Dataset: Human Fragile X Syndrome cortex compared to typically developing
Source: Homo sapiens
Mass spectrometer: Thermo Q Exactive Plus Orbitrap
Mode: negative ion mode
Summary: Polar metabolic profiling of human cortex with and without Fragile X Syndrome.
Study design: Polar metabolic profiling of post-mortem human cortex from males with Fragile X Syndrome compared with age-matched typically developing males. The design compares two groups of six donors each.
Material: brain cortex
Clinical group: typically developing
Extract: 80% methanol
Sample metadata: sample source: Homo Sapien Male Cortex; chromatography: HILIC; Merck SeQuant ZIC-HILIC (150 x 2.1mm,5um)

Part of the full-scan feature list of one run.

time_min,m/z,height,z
8.84,128.034,5.9e6,1
8.84,102.055,5.1e6,1
8.84,115.002,2.0e6,1
8.84,78.958,1.1e6,-
8.84,96.968,7.5e5,-
8.86,174.040,2.1e8,1
8.86,130.050,1.5e7,1
8.86,156.029,2.6e6,1
8.86,156.102,8.7e5,-
8.86,76.969,6.2e5,-
8.89,104.034,1.7e6,-
8.89,112.039,1.6e6,-
8.89,175.037,8.8e5,-
8.89,131.081,6.5e5,-
8.89,371.071,3.9e5,-
8.91,114.018,4.2e6,1
8.91,174.033,1.3e6,-
8.91,74.023,1.0e6,-
8.96,174.048,1.3e6,-
8.96,174.051,4.6e5,-
8.98,115.002,1.9e6,-
8.98,112.050,1.0e6,-
9.01,174.087,4.6e5,-
9.03,131.081,1.1e6,-
9.03,133.032,7.8e5,-
9.05,89.023,9.5e6,-
9.05,88.039,5.6e6,-
9.05,93.033,1.4e6,-
9.05,240.118,6.2e5,-
9.08,76.969,7.7e5,-
9.08,239.115,5.8e6,-
9.10,132.029,1.9e7,-
9.10,112.039,1.6e6,-
9.10,171.006,1.4e6,-
9.10,426.023,7.4e5,-
9.12,112.050,9.6e5,-
9.12,129.018,4.1e5,-
9.15,106.040,5.0e5,-
9.15,186.040,4.3e5,1
9.17,115.002,7.7e5,-
9.17,287.050,4.9e5,1
9.20,117.018,2.5e6,-
9.20,247.093,4.7e5,1
9.22,89.023,8.1e6,-
9.22,273.038,3.0e6,1
9.22,606.075,6.1e5,1
9.22,73.028,4.1e5,-
9.24,112.039,2.3e6,1
9.24,116.070,1.1e6,-
9.24,274.105,4.2e5,1
9.27,190.017,6.3e5,-
9.29,89.023,7.2e6,-
9.32,117.018,3.0e6,1
9.32,140.011,5.6e5,-
9.34,94.979,2.5e6,-
9.34,147.029,2.3e6,1
9.34,78.958,5.3e5,-
9.37,76.969,9.2e5,-
9.39,89.023,7.7e6,-
9.39,172.957,4.0e5,-
9.39,106.040,3.8e5,-
9.39,258.038,7.3e5,-
9.41,129.018,8.4e5,-
9.42,233.078,8.2e5,1
9.44,260.089,4.4e5,1
9.46,89.023,7.6e6,-
9.46,96.968,2.3e6,-
9.46,112.050,1.0e6,-
9.49,239.016,2.3e6,1
9.49,191.019,7.7e5,1
9.49,87.007,5.0e5,-
9.54,135.029,4.0e5,-
9.56,140.011,2.2e6,1
9.56,229.012,4.5e5,1
9.61,78.958,9.2e6,-
9.63,89.023,8.0e6,-
9.71,76.969,7.1e5,-
9.71,292.924,8.6e5,-
9.73,96.968,2.2e7,-
9.73,78.958,1.5e7,-
9.73,194.946,8.7e6,1
9.73,176.935,8.0e6,-
9.73,414.846,1.6e6,1
9.73,158.924,9.0e5,-
9.73,88.039,8.0e5,-
9.73,134.016,4.5e5,-
9.75,512.823,6.4e5,1
9.75,106.040,4.2e5,-
9.80,221.060,3.0e6,1
9.83,89.023,8.6e6,-
9.85,134.016,8.6e5,-
9.85,76.969,7.0e5,-
9.85,314.906,3.8e5,-
9.88,445.053,4.7e5,1
9.90,133.013,2.0e7,-
9.90,115.002,2.5e6,1
9.92,96.968,1.7e7,-
9.92,78.958,1.1e7,-
9.92,89.023,7.9e6,-
9.92,106.040,9.4e5,-
9.92,76.969,7.0e5,-
9.92,102.055,5.9e5,-
9.95,333.059,4.3e6,1
9.95,112.050,9.3e5,-
9.95,334.880,7.7e5,1
9.97,216.928,3.9e5,-
9.97,311.169,4.1e5,-
9.97,325.184,3.9e5,1
9.99,289.033,2.3e6,1
9.99,254.913,2.1e6,-
9.99,236.902,2.0e6,-
9.99,102.055,5.3e5,-
9.99,314.880,4.3e5,-
9.99,560.141,4.1e5,1
10.00,565.048,1.3e6,1
10.02,321.063,2.0e6,1
10.04,76.969,7.1e5,-
10.04,285.050,6.7e5,-
10.04,320.067,5.5e5,-
10.04,87.007,4.1e5,-
10.05,285.019,4.3e5,-
10.07,78.958,7.3e6,-
10.07,174.946,3.1e6,-
10.07,277.033,2.6e6,1
10.07,272.000,1.5e6,1
10.07,252.924,5.0e5,-
10.07,395.064,3.7e5,1
10.09,179.055,1.2e7,1
10.09,89.023,7.3e6,-
10.09,161.045,1.2e6,-
10.09,203.067,9.9e5,1
10.09,234.913,9.6e5,-
10.09,317.099,4.9e5,-
10.11,367.105,1.9e6,1
10.11,401.060,1.3e6,1
10.11,112.050,8.5e5,-
10.11,359.120,6.3e5,-
10.11,366.109,5.1e5,-
10.14,89.023,6.9e6,-
10.14,189.051,1.7e6,1
10.14,184.985,1.2e6,1
10.14,146.045,8.2e5,1
10.14,154.061,5.4e5,1
10.14,132.029,5.1e5,-
10.14,306.077,4.6e5,1
10.14,361.007,4.7e5,-
10.16,135.029,1.9e6,-
10.16,174.040,1.3e6,-
10.16,128.034,9.4e5,-
10.16,195.050,5.7e5,1
10.19,303.084,1.6e7,1
10.19,285.073,1.1e7,1
10.21,102.055,7.2e5,-
10.21,152.985,4.5e5,-
10.26,89.023,7.6e6,-
10.26,76.969,7.1e5,-
10.26,425.081,2.8e6,-
10.28,130.086,1.9e6,-
10.28,112.050,1.0e6,-
10.28,116.071,1.0e6,-
10.28,362.051,7.7e5,-
10.31,106.040,8.7e5,-
10.33,426.084,4.1e5,-
10.38,102.055,5.8e5,-
10.43,112.050,8.0e5,-
10.45,205.035,8.2e5,-
10.52,289.068,1.1e6,-
10.52,241.012,3.9e5,1
10.55,89.023,6.3e6,-
10.55,112.050,9.6e5,-
10.55,271.057,8.1e5,1
10.57,149.008,3.7e5,-
10.67,259.023,4.0e6,1
10.67,78.958,1.0e6,-
10.77,174.040,7.2e5,-
10.79,89.023,6.2e6,-
10.79,236.023,1.1e6,1
10.79,611.145,4.3e5,1
10.81,88.039,6.0e5,-
10.81,172.957,4.9e5,-
10.84,275.089,8.1e5,1
10.84,243.062,6.7e5,1
10.86,96.959,4.0e5,-
10.87,261.073,1.1e6,1
10.91,89.023,6.0e6,-
10.96,229.046,7.9e5,1
10.98,247.057,1.3e6,1
11.01,96.959,2.7e6,-
11.06,133.013,7.8e5,-
11.06,442.018,5.7e5,-
11.11,89.023,5.6e6,-
11.11,96.959,5.6e6,-
11.16,111.008,7.1e5,-
11.18,174.937,5.0e5,-
11.18,216.909,4.3e5,-
11.20,96.959,6.7e6,-
11.20,191.019,5.4e6,1
11.20,112.050,9.1e5,-
11.20,133.013,5.1e5,-
11.23,138.970,1.4e6,-
11.23,88.039,6.3e5,-
11.25,174.040,1.0e6,-
11.30,89.023,6.2e6,-
11.30,94.979,2.5e6,-
11.30,205.035,1.1e6,1
11.30,102.055,5.8e5,-
11.33,112.050,1.0e6,-
11.35,78.958,5.1e5,-
11.42,96.968,6.1e5,-
11.47,89.023,5.6e6,-
11.50,112.050,8.6e5,-
11.54,94.979,2.2e6,-
11.54,96.968,5.8e5,-
11.54,78.958,5.0e5,-
11.57,106.040,9.6e5,1
11.59,107.035,3.9e5,-
11.62,131.082,8.7e5,1
11.64,89.023,5.9e6,-
11.64,130.086,1.6e6,-
11.64,112.050,1.0e6,-
11.64,88.039,6.0e5,-
11.64,102.055,5.7e5,-
11.74,112.050,7.4e5,-
11.76,96.968,5.2e5,-
11.86,96.968,5.0e5,-
11.86,78.958,4.4e5,-
11.93,112.050,8.4e5,-
11.93,78.958,4.1e5,-
12.06,112.050,6.9e5,-
12.10,89.023,4.6e6,-
12.13,106.040,7.4e5,-
12.15,89.023,5.5e6,-
12.15,130.086,1.4e6,-
12.15,112.050,9.0e5,-
12.15,102.055,5.4e5,-
12.35,112.050,8.1e5,-
12.40,89.023,5.5e6,-
12.42,102.055,5.5e5,1
12.49,94.979,2.4e6,-
12.49,112.050,7.8e5,-
12.54,89.023,5.2e6,-
12.57,102.055,4.7e5,-
12.59,96.968,4.0e5,-
12.61,302.052,2.5e6,1
12.62,320.063,3.2e6,1
12.62,342.044,4.9e5,1
12.64,240.051,6.7e5,1
12.66,145.097,1.1e7,1
12.66,319.064,7.7e5,-
12.66,146.101,6.8e5,1
12.69,94.979,2.3e6,-
12.69,112.050,7.5e5,-
12.69,106.040,7.5e5,-
12.69,116.071,6.6e5,-
12.69,102.055,4.9e5,-
12.73,89.023,4.7e6,-
12.76,313.186,4.7e5,-
12.81,89.023,5.1e6,-
12.83,106.040,7.6e5,-
12.90,89.023,4.4e6,-
12.95,232.925,3.8e5,-
13.03,106.040,1.2e6,1
13.03,112.050,8.0e5,-
13.05,116.071,6.4e5,-
13.05,102.055,4.6e5,-
13.12,112.050,7.6e5,-
13.17,94.979,2.4e6,-
13.19,89.023,4.8e6,-
13.19,112.050,7.4e5,-
13.19,106.040,7.2e5,-
13.19,88.039,5.0e5,-
13.22,195.086,5.9e5,-
13.22,369.198,1.0e6,1
13.24,173.104,9.5e6,1
13.24,131.082,3.2e6,-
13.27,112.050,7.7e5,-
13.27,154.061,4.1e5,-
13.29,89.023,5.0e6,1
13.29,116.071,5.9e5,-
13.29,102.055,5.3e5,-
13.31,94.979,2.4e6,-
13.31,76.969,8.9e5,-
13.31,178.059,3.8e5,-
13.34,172.957,2.2e6,-
13.34,154.946,1.2e6,-
13.44,89.023,4.3e6,-
13.46,94.979,2.4e6,-
13.56,112.050,7.5e5,-
13.63,106.040,6.8e5,1
13.65,89.023,4.2e6,-
13.68,102.055,4.3e5,-
13.82,89.023,5.1e6,-
13.82,116.071,5.5e5,-
13.82,102.055,5.0e5,-
13.90,106.040,5.7e5,1
13.95,88.039,3.9e5,-
14.09,130.086,1.0e6,-
14.12,94.979,2.2e6,-
14.12,116.071,5.7e5,-
14.14,112.050,7.7e5,-
14.19,89.023,4.5e6,-
14.19,88.039,4.5e5,-
14.38,88.039,3.8e5,-
14.41,166.053,3.7e5,-
14.46,130.086,1.0e6,-
14.46,112.050,6.5e5,-
14.48,88.039,3.9e5,-
14.58,107.035,3.9e5,-
14.63,89.023,4.1e6,-
14.63,130.086,1.2e6,-
14.63,112.050,9.8e5,-
14.75,112.050,7.1e5,-
14.80,166.053,3.9e5,-
14.82,88.039,4.4e5,-
14.87,76.969,8.0e5,-
14.90,89.023,3.8e6,-
14.90,166.053,4.1e5,-
14.92,94.979,2.1e6,-
14.94,89.023,3.9e6,-
15.04,106.040,9.6e5,1
15.04,112.050,5.4e5,-
15.09,88.039,4.3e5,-
15.12,89.023,4.2e6,-
15.14,130.086,1.1e6,-
15.14,112.050,8.3e5,-
15.14,102.055,4.9e5,-
15.14,116.071,4.8e5,-
15.21,88.039,4.5e5,-
15.36,116.071,4.8e5,-
15.36,88.039,3.9e5,-
15.38,106.040,7.2e5,-
15.48,89.023,4.1e6,-
15.48,106.040,1.2e6,-
15.48,130.086,1.1e6,-
15.51,107.035,4.6e5,-
15.60,94.979,2.1e6,-
15.63,112.050,7.2e5,-
15.63,116.071,4.8e5,-
15.63,102.055,4.5e5,-
15.63,88.039,4.0e5,-
15.80,89.023,3.9e6,-
15.80,76.969,7.5e5,-
15.85,112.050,6.7e5,-
15.87,107.035,5.2e5,-
15.87,109.040,4.2e5,1
15.87,166.053,3.8e5,-
15.90,76.969,7.2e5,-
15.92,106.040,8.0e5,-
16.02,106.040,8.6e5,-
16.02,112.050,6.9e5,-
16.02,116.071,4.8e5,-
16.02,88.039,4.6e5,-
16.07,94.979,2.0e6,-
16.19,107.035,4.9e5,-
16.21,94.979,1.9e6,-
16.21,93.033,1.0e6,-
16.21,112.050,5.3e5,-
16.24,89.023,3.3e6,-
16.31,112.050,5.1e5,-
16.43,89.023,3.6e6,-
